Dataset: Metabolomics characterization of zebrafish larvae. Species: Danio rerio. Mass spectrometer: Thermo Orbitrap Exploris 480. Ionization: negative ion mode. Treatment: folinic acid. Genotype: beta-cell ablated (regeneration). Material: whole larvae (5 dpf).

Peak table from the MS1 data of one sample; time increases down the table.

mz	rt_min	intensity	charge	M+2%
478.975	9.54	7.0e4	-	-
268.942	9.54	6.8e4	-	-
426.982	9.54	6.7e4	-	-
576.951	9.54	6.7e4	-	-
687.006	9.54	6.6e4	-	-
732.969	9.54	6.5e4	-	-
328.984	9.54	6.4e4	-	-
246.981	9.54	6.4e4	-	-
298.932	9.54	6.4e4	-	-
658.955	9.54	6.3e4	-	-
396.972	9.54	6.3e4	-	-
129.006	9.54	6.1e4	-	-
754.973	9.54	5.5e4	-	-
738.999	9.54	5.5e4	-	-
740.958	9.54	5.4e4	-	-
178.973	9.55	2.0e5	-	-
267.046	9.55	1.2e5	-	-
364.961	9.55	1.1e5	-	-
265.075	9.56	1.6e5	-	-
85.004	9.58	5.7e5	-	-
75.009	9.58	2.5e5	-	-
89.024	9.58	1.5e5	-	-
202.066	9.58	6.4e4	-	-
117.046	9.60	1.2e5	-	-
171.027	9.61	1.8e5	-	-
221.031	9.61	1.7e5	-	-
299.006	9.63	6.1e4	-	-
96.970	9.65	4.1e5	-	-
142.975	9.67	4.3e5	-	-
139.976	9.67	1.8e5	-	-
83.025	9.70	1.4e5	-	-
85.004	9.72	4.5e5	-	-
142.975	9.72	3.6e5	-	-
75.009	9.72	2.4e5	-	-
98.025	9.72	1.7e5	-	-
96.970	9.73	4.0e5	-	-
96.970	9.83	4.2e5	-	-
155.002	9.84	6.1e5	-	-
85.004	9.84	4.4e5	-	-
121.030	9.84	1.8e5	-	-
121.030	9.92	2.4e5	-	-
126.965	9.93	3.5e5	-	-
75.009	9.93	2.8e5	-	-
83.025	9.93	2.3e5	-	-
98.025	9.93	1.9e5	-	-
88.004	9.93	9.0e4	-	-
202.091	9.93	8.0e4	-	-
74.025	9.95	5.4e4	-	-
96.970	9.98	3.6e5	-	-
93.009	10.04	1.7e5	-	-
101.024	10.04	9.5e4	-	-
96.970	10.07	3.6e5	-	-
94.981	10.07	8.2e4	-	-
112.986	10.10	1.3e5	-	-
75.009	10.12	2.6e5	-	-
83.025	10.12	2.0e5	-	-
116.929	10.14	1.3e5	-	-
127.001	10.15	2.7e5	-	-
121.030	10.15	2.2e5	-	-
85.004	10.16	3.4e5	-	-
85.004	10.19	4.8e5	-	-
83.025	10.19	3.6e5	-	-
75.009	10.19	2.9e5	-	-
120.032	10.19	2.6e5	-	-
98.025	10.19	2.2e5	1	-
102.020	10.19	1.2e5	-	-
95.025	10.19	1.2e5	-	-
93.021	10.19	1.1e5	-	-
112.052	10.19	1.0e5	-	-
113.036	10.19	9.1e4	-	-
92.025	10.19	7.0e4	-	-
202.066	10.19	6.7e4	-	-
90.020	10.19	6.1e4	-	-
86.025	10.19	5.7e4	-	-
93.009	10.20	1.6e5	1	-
101.024	10.20	1.0e5	-	-
119.035	10.26	3.1e5	-	-
112.986	10.26	1.9e5	-	-
101.024	10.26	1.1e5	-	-
88.004	10.26	1.0e5	-	-
74.025	10.26	6.3e4	-	-
93.021	10.29	1.0e5	-	-
94.981	10.33	9.0e4	-	-
116.929	10.34	1.8e5	-	-
126.965	10.35	2.7e5	-	-
120.032	10.37	1.7e5	-	-
98.025	10.37	1.5e5	-	-
93.009	10.37	1.4e5	-	-
88.004	10.37	7.8e4	-	-
119.035	10.43	2.4e5	-	-
116.929	10.43	1.7e5	-	-
96.970	10.44	3.3e5	-	-
103.015	10.44	1.4e5	-	-
106.041	10.44	6.3e4	-	-
126.965	10.46	2.8e5	-	-
75.009	10.47	3.0e5	-	-
112.986	10.47	1.4e5	-	-
88.004	10.47	9.8e4	-	-
117.019	10.48	6.3e4	-	-
120.032	10.51	1.6e5	-	-
116.929	10.57	4.2e5	-	-
109.986	10.57	5.8e4	-	-
174.947	10.58	1.5e5	-	-
78.959	10.58	7.8e4	-	-
127.001	10.59	5.1e5	-	-
112.986	10.59	3.8e5	-	-
131.083	10.59	3.2e5	1	-
124.002	10.59	3.1e5	-	-
252.988	10.59	9.9e4	-	-
152.109	10.60	2.8e5	-	-
94.981	10.60	2.6e5	-	-
319.064	10.60	1.4e5	-	-
243.075	10.60	1.2e5	-	-
213.086	10.60	1.2e5	-	-
235.116	10.60	1.1e5	-	-
241.086	10.60	9.8e4	-	-
265.057	10.60	5.8e4	-	-
182.085	10.60	5.8e4	-	-
229.060	10.60	5.7e4	-	-
227.101	10.62	2.7e5	-	-
179.038	10.63	2.8e5	-	-
101.024	10.64	1.6e5	-	-
313.186	10.64	7.0e4	-	-
505.988	10.64	6.3e4	-	-
94.981	10.65	2.9e5	-	-
265.075	10.65	2.0e5	-	-
142.975	10.65	1.8e5	-	-
137.028	10.65	1.5e5	-	-
119.017	10.65	1.2e5	-	-
142.020	10.65	9.3e4	-	-
154.947	10.66	1.1e5	-	-
196.054	10.66	7.7e4	-	-
165.040	10.66	6.1e4	-	-
191.020	10.67	3.7e5	-	-
179.056	10.67	1.7e5	-	-
243.062	10.67	1.0e5	1	-
102.020	10.67	1.0e5	-	-
133.014	10.69	5.8e5	-	-
204.059	10.69	1.5e5	-	-
173.958	10.69	1.1e5	-	-
182.032	10.69	7.0e4	-	-
96.009	10.69	5.4e4	-	-
221.031	10.70	6.2e4	-	-
85.004	10.71	4.6e5	-	-
101.024	10.71	1.9e5	-	-
166.984	10.72	2.1e5	-	-
271.999	10.72	7.6e4	-	-
323.146	10.72	6.5e4	-	-
129.019	10.72	5.6e4	-	-
163.025	10.72	5.5e4	-	-
270.003	10.73	2.0e5	-	-
202.091	10.73	5.7e4	-	-
196.994	10.74	3.4e5	-	-
120.032	10.74	2.0e5	-	-
227.005	10.74	1.3e5	-	-
156.997	10.74	1.3e5	-	-
187.120	10.76	1.4e5	-	-
74.025	10.76	9.1e4	-	-
183.113	10.77	2.7e5	-	-
255.108	10.77	1.3e5	-	-
271.081	10.77	5.5e4	-	-
85.004	10.81	4.4e5	-	-
112.986	10.81	3.7e5	-	-
116.929	10.84	2.8e5	-	-
115.040	10.84	1.8e5	-	-
156.001	10.84	1.1e5	-	-
202.091	10.84	5.9e4	-	-
147.030	10.85	8.2e4	-	-
85.030	10.85	5.8e4	-	-
134.047	10.87	9.6e4	-	-
174.954	10.88	8.0e4	-	-
157.123	10.91	8.3e4	-	-
101.024	10.92	1.9e5	-	-
140.986	10.93	2.3e5	-	-
104.043	10.93	1.8e5	-	-
89.024	10.93	1.6e5	-	-
117.046	10.93	1.5e5	-	-
105.019	10.93	1.3e5	-	-
87.009	10.93	1.1e5	-	-
113.024	10.93	6.1e4	-	-
202.091	10.93	6.0e4	-	-
88.040	10.93	5.7e4	-	-
121.029	10.94	4.1e5	-	-
120.032	10.94	2.1e5	-	-
115.040	10.94	1.6e5	-	-
250.982	10.95	5.9e4	-	-
116.072	10.97	5.6e4	-	-
202.091	10.97	5.6e4	-	-
120.032	10.99	2.1e5	-	-
232.925	11.01	1.4e5	-	-
83.025	11.01	1.3e5	-	-
232.979	11.03	2.3e5	-	-
130.087	11.04	6.6e4	-	-
101.024	11.05	1.7e5	-	-
218.964	11.05	5.5e4	-	-
112.986	11.06	3.5e5	-	-
202.091	11.06	5.9e4	-	-
89.024	11.07	1.6e5	-	-
120.032	11.08	2.3e5	-	-
208.935	11.08	1.6e5	-	-
